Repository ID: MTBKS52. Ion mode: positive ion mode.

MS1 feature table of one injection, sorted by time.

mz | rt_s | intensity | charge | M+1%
640.672 | 1012 | 2.3e1 | - | -
265.961 | 1013 | 6.3e1 | - | -
607.585 | 1013 | 5.3e1 | - | -
588.543 | 1013 | 5.1e1 | - | -
631.591 | 1013 | 4.1e1 | - | -
627.543 | 1013 | 3.8e1 | - | -
414.263 | 1013 | 3.6e1 | - | -
512.516 | 1013 | 3.0e1 | - | -
675.646 | 1013 | 3.8e1 | - | -
575.516 | 1013 | 3.4e1 | - | -
657.591 | 1013 | 3.3e1 | - | -
556.580 | 1013 | 3.2e1 | - | -
572.510 | 1013 | 2.8e1 | - | -
217.105 | 1013 | 2.5e1 | - | -
102.091 | 1013 | 2.1e1 | - | -
608.600 | 1014 | 8.6e1 | - | -
688.646 | 1014 | 5.2e1 | - | -
645.599 | 1014 | 4.8e1 | - | -
574.529 | 1014 | 4.6e1 | - | -
129.987 | 1014 | 4.4e1 | - | -
560.509 | 1014 | 4.0e1 | - | -
656.609 | 1014 | 3.7e1 | - | -
532.474 | 1014 | 2.9e1 | - | -
611.623 | 1014 | 2.6e1 | - | -
625.632 | 1014 | 2.5e1 | - | -
469.917 | 1014 | 2.5e1 | - | -
523.493 | 1014 | 2.5e1 | - | -
584.607 | 1014 | 2.2e1 | - | -
660.626 | 1014 | 6.8e1 | - | -
568.577 | 1014 | 5.4e1 | 1 | 56
658.610 | 1014 | 4.6e1 | - | -
601.534 | 1014 | 3.2e1 | - | -
634.623 | 1015 | 7.3e1 | - | -
610.601 | 1015 | 6.2e1 | - | -
664.666 | 1015 | 4.9e1 | - | -
158.964 | 1015 | 4.8e1 | - | -
619.583 | 1015 | 4.7e1 | - | -
688.666 | 1015 | 3.5e1 | - | -
732.701 | 1015 | 3.5e1 | - | -
599.515 | 1015 | 3.4e1 | - | -
684.643 | 1015 | 3.0e1 | - | -
304.972 | 1015 | 2.8e1 | - | -
521.464 | 1015 | 2.2e1 | - | -
660.636 | 1015 | 5.0e1 | - | -
526.526 | 1015 | 4.2e1 | - | -
602.547 | 1015 | 4.2e1 | - | -
687.641 | 1015 | 3.5e1 | - | -
686.650 | 1015 | 3.3e1 | - | -
698.644 | 1015 | 3.0e1 | - | -
519.461 | 1015 | 2.2e1 | - | -
571.483 | 1015 | 2.1e1 | - | -
646.620 | 1016 | 6.8e1 | - | -
624.630 | 1016 | 6.0e1 | - | -
621.602 | 1016 | 4.8e1 | - | -
441.295 | 1016 | 4.8e1 | - | -
635.618 | 1016 | 4.5e1 | - | -
666.678 | 1016 | 4.3e1 | - | -
672.630 | 1016 | 4.1e1 | - | -
548.517 | 1016 | 4.1e1 | - | -
690.675 | 1016 | 3.9e1 | - | -
694.700 | 1016 | 3.1e1 | - | -
549.510 | 1016 | 2.8e1 | - | -
744.723 | 1016 | 2.7e1 | - | -
555.561 | 1016 | 2.4e1 | - | -
498.487 | 1016 | 2.2e1 | - | -
697.640 | 1016 | 2.0e1 | - | -
595.596 | 1016 | 4.2e1 | - | -
658.623 | 1016 | 4.1e1 | - | -
769.487 | 1016 | 3.6e1 | - | -
182.189 | 1016 | 3.3e1 | - | -
672.618 | 1016 | 3.3e1 | - | -
587.514 | 1016 | 3.0e1 | - | -
619.593 | 1017 | 4.1e1 | - | -
821.535 | 1017 | 2.1e1 | - | -
598.508 | 1017 | 2.1e1 | - | -
629.573 | 1017 | 3.3e1 | - | -
707.165 | 1018 | 8.8e1 | - | -
953.582 | 1018 | 4.9e1 | - | -
973.539 | 1018 | 3.2e1 | - | -
557.463 | 1018 | 2.3e1 | - | -
952.594 | 1018 | 6.3e1 | - | -
593.395 | 1019 | 4.0e1 | - | -
175.145 | 1019 | 3.1e1 | - | -
531.447 | 1019 | 2.1e1 | - | -
376.314 | 1020 | 8.1e1 | - | -
975.553 | 1020 | 6.0e1 | 1 | 69
282.274 | 1020 | 5.8e1 | - | -
212.198 | 1020 | 5.2e1 | - | -
1897.142 | 1020 | 5.1e1 | 1 | 66
193.157 | 1020 | 4.8e1 | - | -
390.293 | 1020 | 4.6e1 | - | -
1127.475 | 1020 | 4.2e1 | - | -
651.661 | 1020 | 3.4e1 | - | -
601.540 | 1020 | 2.6e1 | - | -
221.173 | 1020 | 2.3e1 | - | -
284.181 | 1020 | 7.3e1 | - | -
963.562 | 1020 | 5.2e1 | - | -
249.172 | 1020 | 3.9e1 | - | -
251.181 | 1021 | 7.6e1 | - | -
211.165 | 1021 | 3.8e1 | - | -
1896.144 | 1021 | 4.1e1 | - | -
687.675 | 1021 | 2.4e1 | - | -
982.606 | 1021 | 2.1e1 | - | -
621.430 | 1022 | 4.5e1 | 1 | 54
712.646 | 1022 | 2.1e1 | - | -
1066.562 | 1022 | 5.8e1 | 1 | 68
593.405 | 1022 | 4.0e1 | - | -
553.546 | 1022 | 3.2e1 | - | -
1095.511 | 1022 | 2.5e1 | - | -
547.487 | 1022 | 2.5e1 | - | -
718.699 | 1023 | 3.8e1 | - | -
487.359 | 1023 | 3.6e1 | - | -
603.543 | 1023 | 3.2e1 | - | -
1095.534 | 1023 | 3.2e1 | - | -
570.588 | 1023 | 2.9e1 | - | -
927.483 | 1023 | 2.7e1 | - | -
669.602 | 1023 | 2.6e1 | - | -
653.562 | 1023 | 2.4e1 | - | -
869.443 | 1023 | 2.3e1 | - | -
413.265 | 1023 | 7.7e1 | - | -
574.518 | 1023 | 4.6e1 | - | -
631.579 | 1023 | 4.5e1 | - | -
684.638 | 1023 | 3.7e1 | - | -
615.545 | 1023 | 3.7e1 | - | -
551.526 | 1023 | 3.2e1 | - | -
531.389 | 1023 | 3.1e1 | - | -
995.500 | 1023 | 2.9e1 | - | -
648.633 | 1024 | 8.7e1 | - | -
538.524 | 1024 | 7.3e1 | - | -
915.445 | 1024 | 5.9e1 | 1 | 41
704.678 | 1024 | 5.2e1 | - | -
567.562 | 1024 | 4.1e1 | - | -
625.635 | 1024 | 3.5e1 | - | -
1029.571 | 1024 | 3.2e1 | - | -
586.520 | 1024 | 3.0e1 | - | -
927.497 | 1024 | 3.0e1 | - | -
229.140 | 1024 | 3.0e1 | - | -
215.121 | 1024 | 2.8e1 | - | -
555.566 | 1024 | 2.7e1 | - | -
921.432 | 1024 | 2.5e1 | - | -
731.721 | 1024 | 2.2e1 | - | -
146.983 | 1024 | 2.2e1 | - | -
854.449 | 1024 | 8.3e1 | - | -
672.626 | 1024 | 5.8e1 | - | -
645.596 | 1024 | 5.6e1 | - | -
928.542 | 1024 | 4.5e1 | - | -
593.414 | 1024 | 3.1e1 | - | -
549.503 | 1024 | 3.0e1 | - | -
715.674 | 1024 | 2.4e1 | - | -
519.455 | 1024 | 2.0e1 | - | -
609.603 | 1025 | 7.1e1 | - | -
678.672 | 1025 | 7.0e1 | - | -
593.568 | 1025 | 5.7e1 | - | -
680.691 | 1025 | 5.0e1 | 1 | 50
563.523 | 1025 | 4.8e1 | - | -
639.652 | 1025 | 3.8e1 | - | -
641.573 | 1025 | 3.6e1 | - | -
573.501 | 1025 | 3.5e1 | - | -
887.455 | 1025 | 3.3e1 | - | -
129.989 | 1025 | 3.1e1 | - | -
523.494 | 1025 | 2.8e1 | - | -
859.595 | 1025 | 2.8e1 | - | -
1007.561 | 1025 | 2.8e1 | - | -
533.460 | 1025 | 2.4e1 | - | -
548.509 | 1025 | 6.0e1 | - | -
647.619 | 1025 | 5.2e1 | - | -
686.650 | 1025 | 4.8e1 | - | -
522.492 | 1025 | 4.7e1 | - | -
694.713 | 1025 | 4.2e1 | - | -
510.499 | 1025 | 4.2e1 | - | -
682.644 | 1025 | 4.1e1 | - | -
545.476 | 1025 | 2.2e1 | - | -
554.561 | 1026 | 6.4e1 | - | -
957.555 | 1026 | 5.3e1 | - | -
692.692 | 1026 | 5.3e1 | - | -
915.458 | 1026 | 5.0e1 | - | -
637.638 | 1026 | 4.9e1 | - | -
600.547 | 1026 | 4.4e1 | - | -
572.503 | 1026 | 3.3e1 | - | -
612.534 | 1026 | 2.9e1 | - | -
494.466 | 1026 | 2.6e1 | - | -
625.535 | 1026 | 2.6e1 | - | -
855.442 | 1026 | 2.5e1 | - | -
848.505 | 1026 | 2.2e1 | - | -
580.575 | 1026 | 9.0e1 | - | -
694.492 | 1026 | 7.7e1 | 1 | 61
676.653 | 1026 | 7.3e1 | - | -
672.639 | 1026 | 4.9e1 | 1 | 68
642.581 | 1026 | 4.9e1 | - | -
691.675 | 1026 | 3.8e1 | - | -
827.402 | 1026 | 3.1e1 | - | -
518.455 | 1026 | 2.8e1 | - | -
550.523 | 1027 | 7.5e1 | - | -
589.538 | 1027 | 5.0e1 | - | -
591.561 | 1027 | 5.0e1 | - | -
710.681 | 1027 | 4.2e1 | - | -
665.670 | 1027 | 4.0e1 | - | -
747.510 | 1027 | 3.7e1 | - | -
546.505 | 1027 | 3.5e1 | - | -
619.432 | 1027 | 3.1e1 | - | -
464.383 | 1027 | 3.0e1 | - | -
737.552 | 1027 | 3.0e1 | - | -
498.504 | 1027 | 2.7e1 | - | -
731.703 | 1027 | 2.5e1 | - | -
422.339 | 1027 | 2.2e1 | - | -
564.540 | 1027 | 8.9e1 | - | -
568.570 | 1027 | 8.0e1 | 1 | 43
666.667 | 1027 | 6.4e1 | - | -
652.664 | 1027 | 6.3e1 | - | -
413.262 | 1027 | 5.7e1 | - | -
443.323 | 1027 | 5.6e1 | - | -
656.609 | 1027 | 5.5e1 | - | -
601.533 | 1027 | 4.5e1 | - | -
512.512 | 1027 | 3.9e1 | - | -
546.490 | 1027 | 3.8e1 | - | -
743.502 | 1027 | 3.6e1 | - | -
597.612 | 1027 | 3.5e1 | - | -
1103.741 | 1027 | 3.2e1 | - | -
570.471 | 1027 | 2.3e1 | - | -
103.958 | 1027 | 2.1e1 | - | -
186.148 | 1027 | 2.1e1 | - | -
695.493 | 1028 | 4.2e1 | - | -
859.615 | 1028 | 3.7e1 | - | -
640.579 | 1028 | 3.4e1 | - | -
867.426 | 1028 | 2.6e1 | - | -
1066.583 | 1028 | 2.6e1 | - | -
566.896 | 1028 | 2.4e1 | - | -
530.474 | 1028 | 2.2e1 | - | -
466.416 | 1028 | 2.1e1 | - | -
571.591 | 1028 | 2.1e1 | - | -
674.646 | 1028 | 7.7e1 | - | -
690.672 | 1028 | 7.4e1 | - | -
615.546 | 1028 | 4.5e1 | - | -
689.651 | 1028 | 4.1e1 | - | -
687.431 | 1028 | 3.4e1 | - | -
598.620 | 1028 | 3.4e1 | - | -
505.442 | 1028 | 2.7e1 | - | -
484.479 | 1028 | 2.7e1 | - | -
582.580 | 1029 | 9.0e1 | - | -
658.619 | 1029 | 7.8e1 | 1 | 58
623.615 | 1029 | 6.4e1 | - | -
651.646 | 1029 | 5.8e1 | - | -
702.670 | 1029 | 5.3e1 | - | -
657.592 | 1029 | 4.8e1 | - | -
570.578 | 1029 | 4.5e1 | - | -
611.615 | 1029 | 4.2e1 | - | -
627.550 | 1029 | 4.0e1 | - | -
535.490 | 1029 | 3.5e1 | - | -
146.980 | 1029 | 2.9e1 | - | -
482.458 | 1029 | 2.8e1 | - | -
699.201 | 1029 | 2.1e1 | - | -
628.571 | 1029 | 5.9e1 | - | -
684.627 | 1029 | 4.8e1 | - | -
684.195 | 1029 | 4.6e1 | 1 | 68
129.989 | 1029 | 3.9e1 | - | -
542.558 | 1029 | 3.2e1 | - | -
624.627 | 1030 | 7.2e1 | - | -
510.491 | 1030 | 3.8e1 | - | -
572.518 | 1030 | 3.7e1 | - | -
525.507 | 1030 | 3.5e1 | - | -
511.487 | 1030 | 2.9e1 | - | -
414.271 | 1030 | 2.5e1 | - | -
565.545 | 1030 | 6.2e1 | - | -
553.545 | 1030 | 4.5e1 | - | -
641.582 | 1030 | 4.0e1 | - | -
523.497 | 1030 | 3.7e1 | - | -
509.479 | 1030 | 2.5e1 | - | -
519.462 | 1030 | 2.2e1 | - | -
698.205 | 1030 | 2.0e1 | - | -
653.632 | 1031 | 4.2e1 | - | -
615.538 | 1031 | 4.2e1 | - | -
508.479 | 1031 | 3.7e1 | - | -
480.446 | 1031 | 2.6e1 | - | -
558.492 | 1031 | 2.6e1 | - | -
699.221 | 1031 | 2.5e1 | - | -
197.975 | 1031 | 2.0e1 | - | -
638.635 | 1032 | 8.4e1 | - | -
692.677 | 1032 | 7.4e1 | - | -
676.667 | 1032 | 7.2e1 | - | -
588.542 | 1032 | 6.5e1 | - | -
672.624 | 1032 | 6.1e1 | - | -
629.569 | 1032 | 4.7e1 | - | -
422.332 | 1032 | 3.7e1 | - | -
585.498 | 1032 | 3.4e1 | - | -
746.741 | 1032 | 3.4e1 | - | -
667.586 | 1032 | 3.0e1 | - | -
401.938 | 1032 | 2.8e1 | - | -
649.632 | 1032 | 5.4e1 | - | -
698.637 | 1032 | 4.8e1 | - | -
721.701 | 1032 | 3.7e1 | - | -
229.137 | 1032 | 3.5e1 | - | -
728.686 | 1032 | 3.5e1 | - | -
528.542 | 1032 | 3.0e1 | - | -
482.471 | 1032 | 2.7e1 | - | -
527.540 | 1032 | 2.1e1 | - | -
633.602 | 1033 | 7.3e1 | - | -
663.650 | 1033 | 5.1e1 | - | -
655.586 | 1033 | 4.4e1 | - | -
549.502 | 1033 | 4.1e1 | - | -
584.603 | 1033 | 3.9e1 | - | -
683.623 | 1033 | 3.7e1 | - | -
644.597 | 1033 | 7.6e1 | - | -
617.568 | 1033 | 6.7e1 | - | -
635.608 | 1033 | 6.4e1 | - | -
526.522 | 1033 | 5.7e1 | - | -
512.505 | 1033 | 4.5e1 | - | -
522.499 | 1033 | 4.5e1 | - | -
569.573 | 1033 | 3.8e1 | - | -
464.389 | 1033 | 2.6e1 | - | -
304.967 | 1033 | 2.5e1 | - | -
671.620 | 1034 | 3.8e1 | - | -
562.522 | 1034 | 7.2e1 | - | -
593.570 | 1034 | 7.2e1 | - | -
607.590 | 1034 | 7.1e1 | - | -
536.513 | 1034 | 6.6e1 | - | -
637.638 | 1034 | 6.3e1 | - | -
612.636 | 1034 | 3.4e1 | - | -
671.612 | 1034 | 3.4e1 | - | -
556.573 | 1034 | 3.2e1 | - | -
740.693 | 1034 | 2.9e1 | - | -
639.550 | 1034 | 2.9e1 | - | -
471.322 | 1034 | 2.5e1 | - | -
768.690 | 1034 | 2.0e1 | - | -
265.961 | 1035 | 8.1e1 | - | -
676.655 | 1035 | 8.1e1 | - | -
630.582 | 1035 | 7.4e1 | - | -
619.583 | 1035 | 6.5e1 | - | -
524.512 | 1035 | 5.7e1 | - | -
700.655 | 1035 | 5.3e1 | - | -
534.496 | 1035 | 4.7e1 | - | -
716.689 | 1035 | 4.6e1 | - | -
553.537 | 1035 | 4.2e1 | - | -
598.611 | 1035 | 4.0e1 | - | -
575.409 | 1035 | 3.3e1 | - | -
102.127 | 1035 | 3.1e1 | - | -
355.279 | 1035 | 2.8e1 | - | -
511.495 | 1035 | 2.8e1 | - | -
711.655 | 1035 | 2.6e1 | - | -
518.465 | 1035 | 2.6e1 | - | -
543.460 | 1035 | 2.1e1 | - | -
706.675 | 1035 | 7.6e1 | - | -
686.639 | 1035 | 6.5e1 | - | -
649.624 | 1035 | 6.4e1 | - | -
443.330 | 1035 | 6.1e1 | - | -
621.610 | 1035 | 6.1e1 | - | -
591.553 | 1035 | 5.8e1 | - | -
574.527 | 1035 | 5.8e1 | - | -
730.698 | 1035 | 4.7e1 | 1 | 66
339.347 | 1035 | 4.3e1 | - | -
742.709 | 1035 | 3.4e1 | - | -
496.476 | 1035 | 3.4e1 | - | -
703.669 | 1035 | 3.2e1 | - | -
537.907 | 1035 | 2.9e1 | - | -
625.533 | 1035 | 2.6e1 | - | -
660.631 | 1036 | 8.7e1 | 1 | 69
605.572 | 1036 | 7.2e1 | - | -
722.702 | 1036 | 6.4e1 | - | -
692.688 | 1036 | 6.4e1 | - | -
647.607 | 1036 | 6.1e1 | - | -
628.570 | 1036 | 6.1e1 | - | -
567.555 | 1036 | 5.6e1 | - | -
579.546 | 1036 | 5.5e1 | - | -
714.682 | 1036 | 4.3e1 | - | -
494.461 | 1036 | 3.5e1 | - | -
713.654 | 1036 | 3.4e1 | - | -
304.972 | 1036 | 2.8e1 | - | -
954.609 | 1036 | 2.3e1 | - | -
488.365 | 1036 | 2.0e1 | - | -
646.614 | 1036 | 9.0e1 | - | -
265.963 | 1036 | 8.4e1 | - | -
531.397 | 1036 | 5.0e1 | - | -
677.660 | 1036 | 4.8e1 | - | -
520.484 | 1036 | 4.6e1 | - | -
583.596 | 1036 | 3.8e1 | - | -
697.638 | 1036 | 3.6e1 | - | -
687.655 | 1036 | 2.8e1 | - | -
498.898 | 1036 | 2.6e1 | - | -
566.883 | 1036 | 2.4e1 | - | -
545.463 | 1036 | 2.4e1 | - | -
854.445 | 1036 | 2.1e1 | - | -
672.634 | 1037 | 6.2e1 | - | -
273.164 | 1037 | 4.9e1 | - | -
531.388 | 1037 | 4.9e1 | - | -
726.669 | 1037 | 3.7e1 | - | -
598.517 | 1037 | 2.8e1 | - | -
444.332 | 1037 | 2.6e1 | - | -
662.643 | 1037 | 8.1e1 | - | -
581.572 | 1037 | 6.2e1 | - | -
704.684 | 1037 | 5.9e1 | - | -
510.498 | 1037 | 5.1e1 | - | -
575.526 | 1037 | 4.5e1 | - | -
533.469 | 1037 | 3.6e1 | - | -
573.515 | 1037 | 3.6e1 | - | -
652.558 | 1037 | 3.3e1 | - | -
525.516 | 1037 | 2.6e1 | - | -
530.452 | 1037 | 2.5e1 | - | -
610.612 | 1038 | 8.6e1 | - | -
658.610 | 1038 | 7.8e1 | - | -
546.493 | 1038 | 3.9e1 | - | -
647.411 | 1038 | 3.0e1 | - | -
